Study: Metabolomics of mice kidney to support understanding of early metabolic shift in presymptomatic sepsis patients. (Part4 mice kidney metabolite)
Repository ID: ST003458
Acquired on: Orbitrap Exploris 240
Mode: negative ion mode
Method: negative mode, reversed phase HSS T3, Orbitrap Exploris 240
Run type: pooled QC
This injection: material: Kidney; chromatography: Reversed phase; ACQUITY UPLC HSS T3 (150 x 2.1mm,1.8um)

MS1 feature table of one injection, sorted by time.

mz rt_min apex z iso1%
159.030 4.68 1.2e5 - -
393.040 4.68 1.1e5 - -
358.071 4.68 6.9e4 - -
652.343 4.69 4.0e5 1 34
188.002 4.69 1.4e5 - -
231.099 4.69 7.5e4 - -
349.958 4.69 6.9e4 - -
332.146 4.69 6.0e4 - -
229.874 4.70 2.1e5 - -
237.934 4.70 1.4e5 - -
229.902 4.70 9.8e4 - -
247.962 4.70 9.7e4 - -
134.988 4.70 7.3e4 - -
155.874 4.72 2.0e5 - -
227.905 4.72 1.7e5 - -
157.872 4.72 1.2e5 - -
213.873 4.72 5.6e4 - -
258.182 4.73 4.1e5 1 15
134.865 4.73 1.9e5 - -
170.833 4.73 1.2e5 - -
168.836 4.73 8.1e4 - -
172.830 4.73 6.6e4 - -
285.910 4.74 2.5e5 - -
259.963 4.74 2.1e5 - -
251.931 4.74 2.0e5 - -
287.907 4.74 1.5e5 - -
143.035 4.74 1.4e5 - -
201.088 4.74 1.4e5 - -
99.045 4.74 1.2e5 - -
243.968 4.74 9.8e4 - -
101.024 4.74 7.8e4 - -
260.971 4.74 6.4e4 - -
204.981 4.74 6.2e4 - -
249.091 4.75 1.6e5 - -
331.060 4.75 1.1e5 - -
321.031 4.75 6.1e4 - -
366.029 4.76 4.0e5 - -
376.057 4.76 2.9e5 1 14
187.109 4.76 2.8e5 - -
164.836 4.76 1.2e5 - -
368.025 4.76 1.2e5 - -
316.151 4.76 9.3e4 - -
187.861 4.76 9.1e4 - -
333.060 4.76 8.1e4 - -
373.173 4.76 8.0e4 - -
238.858 4.76 7.9e4 - -
359.993 4.76 7.6e4 - -
185.845 4.76 6.5e4 - -
330.052 4.76 6.5e4 - -
320.023 4.76 6.4e4 - -
339.838 4.76 5.4e4 - -
379.006 4.76 5.3e4 - -
172.868 4.77 8.3e4 - -
221.842 4.78 1.7e5 - -
255.822 4.78 1.3e5 - -
257.819 4.78 1.3e5 - -
298.070 4.78 5.7e4 - -
301.131 4.79 1.9e5 1 34
231.099 4.79 9.0e4 - -
320.065 4.81 2.6e5 - -
274.141 4.81 1.1e5 - -
461.909 4.81 9.8e4 - -
194.049 4.81 8.5e4 - -
673.316 4.81 7.4e4 - -
317.099 4.82 6.1e4 - -
346.162 4.82 6.1e4 - -
207.837 4.83 4.0e5 - -
205.840 4.83 3.6e5 - -
116.929 4.83 2.0e5 - -
161.850 4.83 1.7e5 - -
286.189 4.83 1.7e5 - -
163.847 4.83 1.7e5 - -
219.863 4.83 1.1e5 - -
228.846 4.83 8.6e4 - -
133.907 4.83 8.1e4 - -
283.856 4.83 7.1e4 - -
189.870 4.83 5.6e4 - -
165.844 4.83 5.4e4 - -
238.875 4.84 1.0e5 - -
199.899 4.84 9.0e4 - -
223.902 4.84 8.5e4 - -
402.236 4.84 6.3e4 - -
213.873 4.84 6.0e4 - -
102.934 4.84 5.6e4 - -
123.878 4.84 5.5e4 - -
309.109 4.85 2.0e5 - -
219.845 4.86 2.5e5 - -
357.251 4.86 1.3e5 - -
257.914 4.86 7.3e4 - -
304.151 4.88 3.1e5 - -
461.227 4.88 2.3e5 - -
197.808 4.88 2.0e5 - -
195.811 4.88 1.6e5 - -
209.834 4.88 1.3e5 - -
277.086 4.88 1.0e5 - -
258.146 4.88 9.2e4 - -
199.805 4.88 8.8e4 - -
101.934 4.88 7.4e4 - -
134.895 4.88 6.7e4 - -
129.936 4.89 3.7e5 - -
137.899 4.89 3.6e5 - -
116.929 4.89 2.2e5 - -
144.923 4.89 1.6e5 - -
119.908 4.89 1.4e5 - -
85.947 4.89 1.1e5 - -
279.944 4.89 1.0e5 - -
376.066 4.89 9.1e4 - -
293.885 4.89 9.1e4 - -
148.879 4.89 8.5e4 - -
303.913 4.89 8.4e4 - -
187.873 4.89 8.1e4 - -
289.973 4.89 8.1e4 - -
269.915 4.89 8.0e4 - -
91.912 4.89 7.3e4 - -
248.904 4.89 7.3e4 - -
115.921 4.89 6.3e4 - -
145.051 4.89 6.0e4 - -
163.897 4.89 5.4e4 - -
307.856 4.90 1.1e5 - -
153.913 4.90 7.3e4 - -
315.167 4.90 6.5e4 - -
433.188 4.91 2.1e5 - -
387.909 4.92 2.4e5 - -
162.042 4.92 1.0e5 - -
274.141 4.92 5.8e4 - -
391.057 4.92 5.5e4 - -
348.018 4.92 5.4e4 - -
263.044 4.93 4.0e5 - -
273.073 4.93 3.0e5 - -
389.906 4.93 2.0e5 1 14
265.041 4.93 1.5e5 - -
374.938 4.93 1.1e5 - -
290.063 4.93 8.3e4 - -
119.036 4.93 8.2e4 - -
429.949 4.93 7.3e4 - -
326.830 4.93 6.7e4 - -
359.966 4.93 6.6e4 - -
102.934 4.93 6.3e4 - -
369.994 4.93 6.2e4 - -
384.967 4.93 5.6e4 - -
251.104 4.95 2.2e5 - -
180.900 4.95 1.6e5 - -
336.859 4.95 1.6e5 - -
396.189 4.95 5.8e4 - -
231.871 4.96 7.5e4 - -
219.077 4.96 5.9e4 - -
170.871 4.97 1.3e5 - -
123.902 4.97 1.2e5 - -
167.928 4.97 9.4e4 - -
211.918 4.98 1.5e5 - -
766.385 4.98 1.3e5 1 43
383.114 4.99 2.2e5 - -
476.093 4.99 1.5e5 - -
382.010 4.99 1.0e5 - -
248.887 4.99 5.7e4 - -
338.015 5.00 2.4e5 - -
300.041 5.00 1.7e5 - -
136.910 5.00 1.5e5 - -
301.050 5.00 1.1e5 - -
329.983 5.00 7.8e4 - -
348.995 5.00 6.9e4 - -
391.183 5.00 6.6e4 - -
496.241 5.01 3.1e5 1 27
288.157 5.01 8.0e4 - -
245.097 5.03 1.4e5 - -
430.194 5.03 5.6e4 - -
348.018 5.04 1.3e5 - -
385.257 5.04 9.4e4 - -
358.047 5.04 8.1e4 - -
359.055 5.04 6.4e4 - -
414.945 5.04 5.7e4 - -
413.003 5.05 4.1e5 1 12
411.996 5.05 3.4e5 - -
571.131 5.05 3.2e5 1 22
589.073 5.05 2.5e5 1 25
557.136 5.05 2.0e5 - -
649.148 5.05 1.8e5 - -
335.061 5.05 1.4e5 - -
326.057 5.05 1.1e5 - -
598.151 5.05 8.3e4 - -
392.943 5.05 7.1e4 - -
157.931 5.05 7.1e4 - -
383.042 5.05 7.1e4 - -
397.031 5.05 5.9e4 - -
721.150 5.06 4.3e5 - -
896.233 5.06 4.1e5 - -
431.063 5.06 2.4e5 - -
145.051 5.06 2.3e5 - -
135.032 5.06 1.7e5 - -
205.035 5.06 1.6e5 - -
682.071 5.06 1.3e5 - -
188.941 5.06 1.3e5 1 21
191.020 5.06 1.1e5 - -
588.066 5.06 1.1e5 - -
366.998 5.06 1.1e5 - -
408.002 5.06 9.2e4 - -
681.063 5.06 7.1e4 - -
203.082 5.06 6.4e4 - -
126.905 5.06 5.5e4 - -
484.937 5.07 2.7e5 1 39
459.996 5.07 2.6e5 1 21
237.092 5.07 1.8e5 - -
449.967 5.07 1.2e5 - -
428.059 5.07 1.0e5 - -
332.146 5.07 9.4e4 - -
522.910 5.07 8.3e4 - -
504.994 5.07 8.2e4 - -
415.231 5.07 7.8e4 - -
520.914 5.07 7.6e4 - -
403.964 5.07 5.7e4 - -
391.938 5.08 4.0e5 - -
393.935 5.08 2.5e5 - -
272.162 5.08 2.0e5 - -
401.967 5.08 1.8e5 - -
427.915 5.08 9.0e4 - -
429.912 5.08 7.3e4 - -
386.139 5.09 2.3e5 - -
464.227 5.09 8.3e4 - -
267.099 5.10 2.3e5 - -
144.923 5.10 1.4e5 - -
119.908 5.10 1.0e5 - -
115.921 5.10 6.9e4 - -
357.251 5.10 6.1e4 - -
282.084 5.12 2.4e5 - -
207.837 5.12 2.1e5 - -
161.850 5.12 9.6e4 - -
372.189 5.12 8.9e4 - -
511.793 5.12 7.8e4 - -
199.899 5.12 6.6e4 - -
293.885 5.12 5.7e4 - -
354.107 5.13 2.2e5 - -
330.167 5.13 1.6e5 - -
311.974 5.13 1.5e5 - -
202.072 5.13 1.4e5 - -
332.032 5.13 1.3e5 - -
322.003 5.13 1.3e5 - -
381.126 5.13 1.3e5 - -
318.131 5.13 1.3e5 - -
288.157 5.13 9.8e4 - -
313.971 5.13 9.1e4 - -
329.183 5.13 9.0e4 - -
465.787 5.13 7.9e4 1 34
356.104 5.13 5.6e4 - -
300.042 5.14 1.3e5 - -
290.013 5.14 1.1e5 - -
301.050 5.14 1.1e5 - -
428.215 5.14 1.0e5 - -
348.995 5.14 7.6e4 - -
404.005 5.14 7.4e4 - -
291.021 5.14 7.2e4 - -
329.983 5.14 7.1e4 - -
317.093 5.14 5.7e4 - -
278.115 5.15 3.8e5 - -
483.221 5.15 5.5e4 - -
294.110 5.16 1.4e5 - -
203.002 5.16 7.9e4 - -
316.151 5.16 7.3e4 - -
359.194 5.16 5.6e4 - -
380.005 5.17 3.7e5 1 15
324.978 5.17 2.7e5 - -
335.007 5.17 2.2e5 - -
318.005 5.17 1.6e5 - -
531.279 5.17 1.4e5 - -
363.940 5.17 1.4e5 - -
357.952 5.17 1.1e5 - -
303.070 5.17 9.9e4 - -
351.051 5.17 7.6e4 - -
395.924 5.17 6.2e4 - -
182.046 5.18 1.9e5 - -
382.953 5.18 1.5e5 - -
397.921 5.18 6.3e4 - -
480.937 5.18 5.8e4 - -
471.294 5.18 5.7e4 - -
485.284 5.19 2.4e5 1 22
396.001 5.19 1.4e5 - -
375.943 5.19 1.4e5 - -
385.972 5.19 1.3e5 - -
458.262 5.19 1.3e5 - -
343.199 5.19 1.1e5 - -
377.941 5.19 7.7e4 - -
389.204 5.19 6.3e4 - -
288.156 5.19 5.9e4 - -
387.971 5.19 5.5e4 - -
373.173 5.21 1.1e5 - -
571.321 5.21 1.0e5 - -
227.894 5.23 3.3e5 - -
308.125 5.23 1.9e5 - -
553.238 5.23 1.3e5 - -
484.289 5.23 1.1e5 - -
743.349 5.23 9.2e4 - -
332.031 5.24 4.2e5 - -
322.002 5.24 4.2e5 - -
313.971 5.24 2.7e5 - -
323.999 5.24 1.2e5 - -
287.034 5.24 1.0e5 - -
402.113 5.24 8.3e4 - -
286.026 5.24 7.3e4 - -
286.973 5.25 3.7e5 - -
276.945 5.25 3.3e5 - -
312.921 5.25 1.8e5 - -
266.916 5.25 1.6e5 - -
304.889 5.25 1.5e5 - -
231.947 5.25 1.5e5 - -
371.071 5.25 1.3e5 - -
187.861 5.25 1.1e5 - -
241.976 5.25 1.0e5 - -
314.918 5.25 1.0e5 - -
267.924 5.25 1.0e5 - -
322.950 5.25 7.9e4 - -
821.907 5.25 6.6e4 2 92
304.025 5.25 6.6e4 - -
558.290 5.25 6.5e4 - -
224.974 5.25 6.3e4 - -
132.868 5.26 2.7e5 - -
281.114 5.26 2.0e5 - -
155.874 5.26 1.8e5 - -
302.893 5.26 1.7e5 - -
278.942 5.26 1.1e5 - -
268.913 5.26 9.3e4 - -
266.089 5.26 9.3e4 - -
199.805 5.26 7.8e4 - -
276.030 5.26 6.7e4 - -
157.872 5.27 1.1e5 - -
725.846 5.27 7.4e4 - -
227.997 5.28 3.2e5 - -
138.907 5.28 5.6e4 - -
293.885 5.28 5.3e4 - -
462.221 5.30 1.7e5 - -
375.968 5.30 1.4e5 - -
429.211 5.30 8.1e4 - -
377.965 5.30 6.0e4 - -
303.913 5.30 5.7e4 - -
344.183 5.31 3.1e5 - -
321.985 5.31 2.9e5 - -
332.014 5.31 1.6e5 - -
177.957 5.31 1.5e5 - -
323.982 5.31 9.4e4 - -
367.990 5.31 6.2e4 - -
331.178 5.31 6.0e4 - -
352.030 5.32 1.8e5 - -
239.903 5.32 1.4e5 - -
531.222 5.32 1.4e5 - -
315.065 5.32 1.1e5 - -
314.057 5.32 8.3e4 - -
363.011 5.32 8.1e4 - -
304.028 5.32 7.3e4 - -
375.982 5.32 6.5e4 - -
377.979 5.32 5.8e4 - -
397.061 5.34 2.7e5 - -
407.933 5.34 1.5e5 - -
209.057 5.34 1.2e5 - -
427.991 5.34 1.1e5 - -
346.162 5.34 1.0e5 - -
409.930 5.34 8.3e4 - -
382.993 5.34 7.9e4 - -
417.962 5.34 7.9e4 - -
309.109 5.35 3.1e5 - -
295.094 5.35 1.8e5 - -
131.035 5.35 1.3e5 - -
233.012 5.35 1.2e5 - -
202.072 5.35 1.2e5 1 17
389.168 5.35 1.1e5 - -
277.083 5.35 8.5e4 - -
290.118 5.35 7.8e4 - -
255.900 5.35 6.4e4 - -
343.210 5.35 5.8e4 - -
292.130 5.36 3.4e5 1 16
438.162 5.36 9.5e4 - -
316.151 5.36 7.5e4 - -
468.294 5.36 5.5e4 - -
160.842 5.37 4.2e5 1 4
533.172 5.37 4.1e5 1 25
475.242 5.37 3.5e5 1 19
455.155 5.37 3.4e5 - -
482.174 5.37 1.6e5 - -
164.836 5.37 1.3e5 - -
457.152 5.37 1.1e5 - -
521.248 5.37 9.8e4 - -
185.845 5.37 9.4e4 - -
419.178 5.37 9.0e4 - -
238.858 5.37 8.0e4 - -
511.219 5.37 7.7e4 - -
387.225 5.37 7.1e4 - -
248.887 5.37 6.0e4 - -
312.095 5.39 4.2e5 1 13
390.954 5.39 3.0e5 - -
392.951 5.39 1.8e5 - -
302.066 5.39 1.7e5 - -
400.983 5.39 1.6e5 - -
183.848 5.39 1.4e5 - -
459.930 5.39 1.4e5 - -
276.981 5.39 1.3e5 - -
411.012 5.39 1.2e5 - -
312.958 5.39 1.0e5 - -
301.131 5.39 1.0e5 - -
266.090 5.39 9.5e4 - -
287.010 5.39 9.0e4 - -
461.927 5.39 8.5e4 - -
469.959 5.39 7.8e4 - -
189.858 5.39 7.2e4 - -
